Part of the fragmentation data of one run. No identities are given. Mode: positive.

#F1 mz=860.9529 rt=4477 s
842.3188:2
843.0117:18
844.0626:100

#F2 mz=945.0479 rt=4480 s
675.9850:2
676.9594:3
885.0011:5
886.1410:3
887.0320:6
908.2814:2
909.1405:4
910.1407:6
913.2546:3
926.9440:46
928.1094:100
929.0953:2

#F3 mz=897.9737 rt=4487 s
449.6723:5
505.6978:5
547.6519:7
561.7738:7
575.8143:9
589.8621:6
603.9038:6
617.7250:6
629.9214:5
631.8193:9
645.8193:6
687.8618:10
701.8923:9
715.9429:7
730.0728:8
744.1176:6
757.9819:11
772.1438:6
786.0663:10
800.0731:6
814.0464:13
828.1064:9
839.9685:7
842.0928:10
856.2561:5
871.2365:14
880.1406:100
881.1465:14

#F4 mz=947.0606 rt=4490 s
96.0193:9
138.1593:11
141.9993:10
184.0732:100
197.8056:12
230.1290:12
252.8655:14
401.0820:13
531.7007:10
646.0489:15
665.8738:12
830.0694:12
928.9633:24

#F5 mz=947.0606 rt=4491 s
212.2470:2
662.9856:2
701.2845:2
870.0630:2
887.0220:3
888.9800:3
902.0067:2
911.2467:2
912.1000:8
928.1215:5
929.2443:45
930.1940:100

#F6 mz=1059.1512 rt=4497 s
357.4138:8
484.4599:8
518.7975:9
621.8482:7
780.0923:9
787.9564:6
804.7654:7
806.8201:11
832.9634:9
895.2744:7
909.4851:9
940.8550:8
946.7686:8
964.2312:8
983.3893:11
985.8054:10
1000.1217:9
1001.1128:8
1002.4749:8
1006.4580:28
1023.4572:18
1024.3486:77
1025.2185:12
1027.0337:7
1041.4221:76
1042.3875:100
1043.1827:7
1050.4747:12

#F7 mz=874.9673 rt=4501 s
184.1161:3
562.8413:6
575.6493:10
576.7812:3
577.6633:5
590.8516:8
601.8257:7
618.8539:5
689.8633:9
798.6666:3
829.0963:4
840.0775:6
857.0714:69
858.0712:100

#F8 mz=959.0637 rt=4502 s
93.0755:7
95.0857:12
97.1013:11
106.9017:10
109.1012:15
111.1173:21
123.1167:12
143.1238:6
145.1709:8
151.1494:8
290.7988:7
340.1812:7
360.9670:8
418.7404:7
588.8686:6
593.0182:7
742.6520:6
802.4752:7
941.0171:7
959.0618:100

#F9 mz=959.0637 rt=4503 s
595.0627:3
603.7502:3
631.8540:3
632.8889:3
655.9877:2
700.7731:3
758.9246:3
786.9829:2
829.8979:3
857.0781:3
860.7622:3
873.8534:3
885.0471:4
899.0249:15
899.8799:3
901.1128:9
915.0575:3
916.1010:3
923.0800:4
924.2328:19
927.2108:4
940.4043:6
941.3739:66
942.2716:100
943.1464:3

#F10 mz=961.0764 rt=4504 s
577.7633:3
633.7366:2
769.7723:2
785.8424:2
864.8351:2
886.9911:4
901.0173:7
902.0839:5
914.5608:3
926.0367:35
927.0823:6
943.2633:37
944.1348:100
945.1251:13

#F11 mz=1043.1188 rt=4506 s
377.1812:2
378.4382:2
538.9818:5
601.6154:2
687.8026:11
715.9734:13
716.8566:2
791.8022:5
869.3710:3
912.9756:2
930.6390:4
940.9922:3
969.4045:8
980.6510:2
982.2384:4
983.2983:9
984.0790:7
985.1289:2
990.3165:16
997.2926:2
1001.0503:3
1007.2733:9
1008.3090:100
1011.5746:3
1013.2675:5
1014.2749:2
1025.2236:56
1026.2539:40

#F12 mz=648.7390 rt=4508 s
647.7263:24
648.3594:1
648.4517:1
648.5092:1
648.5491:1
648.7366:100
648.9083:1
648.9553:1
649.0046:1
649.0549:1

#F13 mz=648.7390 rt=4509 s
630.7819:100

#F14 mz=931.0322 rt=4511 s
618.8401:22
619.8151:12
646.8452:10
647.8892:6
913.2581:69
914.2159:100

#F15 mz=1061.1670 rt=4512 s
105.0303:70
109.1023:85
116.8754:77
151.9933:77
185.1260:76
225.8319:79
247.2822:71
252.1742:80
263.9573:69
269.8692:90
332.2451:79
509.3488:71
567.4247:100
664.7517:81
730.6428:91
1050.7842:76

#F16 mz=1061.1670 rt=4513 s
479.7089:5
552.0291:4
626.9393:4
637.7731:4
677.5629:5
719.3940:4
725.1633:4
773.9773:5
788.0206:7
790.0308:6
821.3156:4
822.2762:4
857.7794:4
884.3041:6
938.3990:3
943.0796:4
946.5604:5
995.3269:4
1000.9816:12
1001.8894:6
1006.2008:5
1008.1998:8
1014.6210:6
1016.7871:4
1025.3824:13
1026.3237:19
1043.3751:100
1044.3787:39

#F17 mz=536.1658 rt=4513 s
147.0656:3
149.0449:61
167.0554:20
221.0842:11
223.0635:8
225.0429:9
239.0948:7
281.0512:57
283.0305:3
299.0619:100
320.9192:2
326.9659:7
341.0181:6
344.9763:35
355.0696:2
358.8445:3
359.0287:12
415.0365:12
417.8574:9

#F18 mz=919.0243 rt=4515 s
97.1011:26
97.1257:25
106.8985:38
109.1013:32
122.0406:26
124.8544:22
140.9770:28
167.0587:31
177.1992:23
184.0726:100
312.3655:27
404.8668:29
539.6667:28
593.1977:28
621.1513:26
678.6014:29

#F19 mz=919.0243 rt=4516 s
577.8739:6
590.6903:6
604.8547:5
664.7191:5
667.5181:4
680.7343:8
697.3806:6
732.7042:4
734.3639:4
745.7101:4
812.1190:5
829.0554:5
830.4302:7
832.9304:5
833.9773:5
845.3805:8
859.1007:11
859.8208:4
860.9122:9
871.5043:5
883.4635:5
884.1958:7
885.6732:6
886.8649:4
900.5164:29
901.2413:64
902.1577:100
903.0890:4

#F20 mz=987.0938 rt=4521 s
197.2479:2
631.8552:2
659.7714:2
859.1516:3
925.8363:2
927.1366:5
928.1257:5
929.1405:4
944.1434:3
951.2876:3
952.2559:5
968.5253:13
969.3635:51
970.2513:100
971.1610:3

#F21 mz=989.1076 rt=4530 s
225.0113:3
633.8124:3
689.8792:7
715.9189:3
828.8794:3
896.0316:2
904.2147:4
926.3428:3
927.6646:2
928.9971:5
929.9574:6
930.9064:4
936.4775:3
953.2278:2
954.1715:7
970.0649:3
971.2092:45
972.2162:100

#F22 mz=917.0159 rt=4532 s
267.0019:2
268.3011:3
633.7451:2
648.1321:2
670.2325:3
702.7982:2
774.8992:2
828.9421:4
853.1930:3
856.8701:7
857.9530:2
859.0099:7
871.1726:4
880.9192:3
882.1079:4
883.2535:2
885.1854:2
887.4856:3
898.6519:23
899.2617:49
900.1610:100

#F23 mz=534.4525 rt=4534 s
214.1919:3
245.1628:4
296.3072:14
297.0354:4
346.9347:3
360.3103:4
390.6721:4
403.1218:4
421.4084:6
433.4872:4
434.5107:4
446.5261:5
456.6628:6
461.3367:7
471.2960:6
474.5046:15
475.4531:5
476.4272:24
488.5218:6
491.6018:4
492.5733:4
498.4490:13
499.2274:4
499.8396:10
516.5716:100
517.4921:39
518.4891:5

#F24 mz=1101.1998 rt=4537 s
704.8871:5
777.2094:9
789.9850:5
814.6934:13
817.8385:6
827.1365:5
828.6974:7
842.1713:7
846.8517:6
856.8025:5
858.3558:5
915.2135:6
918.1156:12
919.0762:19
928.1863:5
941.0518:12
948.3350:5
953.4266:7
957.3927:6
1037.1313:13
1041.1073:8
1042.1447:27
1044.1123:7
1053.3699:5
1065.4330:5
1066.4365:40
1083.2816:52
1084.3497:100

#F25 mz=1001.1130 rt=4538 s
473.4806:7
475.2006:6
537.9423:7
561.5536:7
587.5131:7
613.5763:7
647.6551:9
655.7010:7
703.4523:8
715.7449:8
719.6200:6
810.0944:6
811.0421:8
869.8386:10
871.1344:6
889.0737:5
903.1478:12
909.9535:6
912.8062:6
927.1741:8
940.3870:6
941.3751:23
945.1031:8
947.2256:8
966.2725:33
983.3026:100
984.2966:89
985.1492:13

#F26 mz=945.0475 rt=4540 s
97.1013:15
111.1171:9
128.9106:5
135.9666:5
184.0741:10
186.0550:6
315.3290:5
342.0887:6
355.4066:6
356.3856:7
384.0398:7
438.2509:6
508.3273:5
530.6530:6
547.0620:6
632.7031:6
875.1641:6
927.0493:6
945.0490:100

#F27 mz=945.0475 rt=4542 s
885.1565:2
886.0021:2
927.0377:26
928.2036:100

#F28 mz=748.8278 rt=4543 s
184.0732:48
282.3152:3
300.3258:100
328.3581:5
338.3778:56
618.6925:2
660.7355:6
748.8304:13

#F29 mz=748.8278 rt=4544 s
184.0529:2
300.3450:100
300.9791:7
338.4116:12
364.3784:3
618.8641:2
661.0431:5
730.8572:8
731.9513:6

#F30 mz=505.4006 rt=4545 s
122.9286:5
211.2271:4
237.2407:6
270.3177:4
282.1165:10
283.1440:20
335.3252:6
337.3713:4
343.1948:4
351.3221:5
373.3177:4
409.8948:4
417.2278:14
429.3147:6
445.5411:20
446.4854:7
447.4384:12
459.5556:5
461.4349:15
463.4199:9
470.6781:5
473.5108:4
475.1430:5
487.5068:100
488.4963:21
489.3931:10
496.3513:4
497.2351:17

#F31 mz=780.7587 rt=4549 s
184.0646:15
351.3177:10
389.4538:14
392.4262:32
461.3329:9
483.0003:10
580.6492:9
597.8124:12
621.4750:10
639.6794:39
652.0127:15
665.5759:11
682.8438:11
704.7810:15
706.4310:13
709.7112:18
717.8507:17
720.6063:15
721.7703:54
722.6660:35
723.6201:14
734.4064:12
739.1224:11
744.8508:37
745.8275:83
762.9238:100
763.8242:99
764.9149:9

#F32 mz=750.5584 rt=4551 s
106.9016:6
107.0853:7
109.1007:5
116.9783:5
133.1756:5
145.0921:4
182.9098:5
184.0729:30
184.9223:5
185.0776:10
290.3176:5
338.3774:100
339.3812:83
340.3838:9
387.2924:10
430.8146:6
493.5491:8
611.2377:5
661.7425:11

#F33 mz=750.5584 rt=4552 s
300.3674:74
328.3232:9
364.4032:48
365.6797:9
387.4259:27
392.4713:31
451.7521:7
456.4867:7
469.7406:13
493.7139:10
496.0389:7
577.8625:15
578.6539:7
579.8890:7
595.9517:11
619.8832:22
620.8380:7
626.9801:8
662.0990:35
662.9354:7
690.3691:10
692.8534:8
706.8258:7
714.7384:22
715.7030:7
731.7516:11
732.9487:100
734.4099:8

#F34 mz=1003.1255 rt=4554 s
281.7162:8
460.3546:8
596.8071:15
617.7935:8
628.5055:8
675.8633:8
718.7533:8
754.8125:9
781.5591:14
847.6003:11
859.1246:8
863.1720:8
885.0568:11
925.0701:12
926.9323:16
940.4814:11
941.1505:8
943.0265:20
944.7704:9
945.4165:8
965.3811:9
968.0464:12
969.3680:15
971.4104:9
974.0620:8
985.1155:100
985.9871:71
994.4001:14

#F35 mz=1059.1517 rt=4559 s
834.3824:2
999.1697:3
1024.3530:3
1041.1530:9
1042.3112:100
1043.1740:2

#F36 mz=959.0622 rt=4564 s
647.0182:24
647.8693:15
900.1971:3
924.3446:4
940.5881:11
941.3202:51
942.2642:100
943.0851:4

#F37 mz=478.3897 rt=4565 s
179.2283:3
212.1302:3
282.3032:3
307.3835:3
337.3849:4
366.3478:4
371.1316:9
376.3564:3
393.4106:4
402.4145:4
405.3697:4
415.3522:5
419.5146:10
420.3476:18
421.2325:11
425.4682:3
434.5208:5
435.3529:4
436.4408:5
437.3421:4
442.5323:17
443.3784:9
444.5406:3
448.0906:4
460.4554:100
461.3234:70
462.2955:5
469.9327:6

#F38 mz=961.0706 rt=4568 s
633.7842:3
647.9356:7
648.9245:11
661.8837:4
716.0087:3
815.4689:4
902.3256:5
914.0349:3
915.0012:8
925.9343:30
926.9805:5
929.3768:4
942.2283:32
943.3527:46
944.1294:100
944.9351:8

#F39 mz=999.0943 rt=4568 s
93.8781:4
95.0857:8
99.9320:4
106.9382:5
109.1012:12
123.1162:8
156.9514:5
162.1382:5
184.0746:5
213.9521:5
308.1322:6
341.3114:5
469.5294:6
497.0174:6
610.1379:5
698.6270:5
981.0447:5
999.0927:100

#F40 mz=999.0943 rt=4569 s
472.4031:4
520.7688:6
571.8419:5
620.9427:7
637.6577:5
646.8984:5
686.9207:13
695.7637:7
700.6586:5
756.7704:5
851.0812:13
885.1602:6
896.9702:6
911.0149:7
938.4463:9
939.1979:24
940.1196:12
941.0319:16
953.1775:8
957.3142:6
963.3291:12
964.2900:24
967.0238:7
981.1646:100
982.1603:85
983.1801:6
985.4070:5
986.6609:7

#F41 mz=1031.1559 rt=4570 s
219.2114:8
442.7575:9
538.7557:9
563.4485:8
567.4648:9
692.6973:9
706.8425:18
749.8102:9
778.6129:7
834.7864:10
865.8214:10
881.8439:9
910.8973:13
927.8818:14
931.6824:8
934.1187:12
943.1709:15
954.2740:8
969.9196:9
970.6968:7
971.8114:25
975.1296:10
985.0139:11
988.2075:12
995.1095:8
996.3444:14
1013.0077:79
1014.1663:100

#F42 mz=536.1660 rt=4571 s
149.0449:41
167.0555:12
221.0842:10
223.0635:10
239.0949:6
281.0512:57
297.0826:3
299.0618:100
326.9656:3
341.0178:8
344.9764:12
359.0286:16
415.0366:57
417.8568:4
476.8700:9
503.1065:11

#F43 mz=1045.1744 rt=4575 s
615.7078:9
713.4246:10
718.0005:13
758.9006:8
790.6792:9
795.4464:15
815.8030:8
824.1624:11
847.7489:8
873.5778:14
893.6565:10
896.8706:10
921.1383:8
931.8275:18
947.3007:10
971.1578:8
984.9507:15
986.1969:24
987.1479:20
987.7869:8
988.8691:8
1003.1195:8
1007.5615:8
1009.9192:28
1015.5742:8
1027.1826:100
1028.3162:76
1037.2213:8

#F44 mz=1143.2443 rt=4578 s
294.9871:31
610.7797:12
676.9832:11
679.0687:13
723.9951:13
725.1533:40
771.5841:18
871.4172:13
889.6381:15
925.1638:13
944.0005:21
948.1809:12
962.6332:16
997.8065:17
1035.3909:12
1039.6578:14
1048.3979:13
1076.3015:20
1081.1702:12
1082.4733:28
1083.0975:16
1083.7939:14
1087.1859:25
1099.4033:15
1115.4252:20
1125.3389:100
1126.2607:20
1135.5438:38

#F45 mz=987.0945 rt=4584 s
687.7322:3
867.3744:2
927.3065:4
928.8159:2
951.4541:4
952.2958:5
968.4265:5
969.2671:28
970.2156:100
970.8988:4

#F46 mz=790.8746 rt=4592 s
121.0281:4
124.9996:3
184.0730:56
185.0766:10
186.0778:3
282.3145:5
300.3256:100
328.3572:3
338.3775:26
534.5964:12
772.8709:4
790.8774:28

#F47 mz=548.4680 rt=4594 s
109.1011:79
119.9271:50
133.0861:100
139.8808:52
164.9504:50
227.1900:55
264.2704:65
266.1038:66
361.2003:54

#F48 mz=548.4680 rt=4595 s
214.9020:3
290.1885:8
305.2120:4
337.3636:4
339.2549:3
343.1306:4
362.2673:12
426.1398:3
450.6949:4
451.4784:4
471.4559:16
472.4178:4
474.3469:4
475.4727:43
488.5140:13
489.4618:6
490.4643:14
503.4487:7
504.4434:5
512.6933:8
513.5312:6
521.6772:4
529.6154:11
530.5325:100
531.4854:50
532.3909:3
536.9279:3
539.7937:7

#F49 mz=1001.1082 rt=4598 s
356.4231:5
605.2709:4
636.7784:5
668.6053:4
680.5486:4
681.7313:4
725.7799:8
728.8110:9
745.2170:4
753.7692:6
756.1337:5
762.3628:4
788.9171:5
898.0433:5
914.8939:4
930.8623:6
938.0172:5
941.0524:14
941.9971:8
943.1107:9
953.2029:4
958.2491:7
966.3142:10
967.2908:4
971.7700:6
983.1827:100
984.2233:61
985.2347:11

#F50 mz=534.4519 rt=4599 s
307.3174:6
380.4702:4
394.4812:4
396.3634:5
399.4548:4
405.3946:5
415.6779:5
432.4579:4
439.4230:5
449.4214:4
458.5428:4
460.3932:4
463.5331:5
474.1035:24
475.1663:12
476.3760:8
493.4419:5
497.5423:5
498.6568:12
500.5357:5
502.5822:5
516.6031:100
517.4501:70
518.4481:8
526.7144:4

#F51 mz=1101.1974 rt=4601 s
1013.2555:2
1043.0734:2
1048.6885:2
1066.3888:6
1082.3147:2
1083.3683:5
1084.4503:100
1085.3168:3

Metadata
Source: Homo sapiens
MS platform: LTQ Orbitrap Velos
Study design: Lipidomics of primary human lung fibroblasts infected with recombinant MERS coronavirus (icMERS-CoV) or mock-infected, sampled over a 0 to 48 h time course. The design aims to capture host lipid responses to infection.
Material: primary lung fibroblasts
Time: 48 h
Method: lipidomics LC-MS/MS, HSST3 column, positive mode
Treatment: mock infection (control)
Data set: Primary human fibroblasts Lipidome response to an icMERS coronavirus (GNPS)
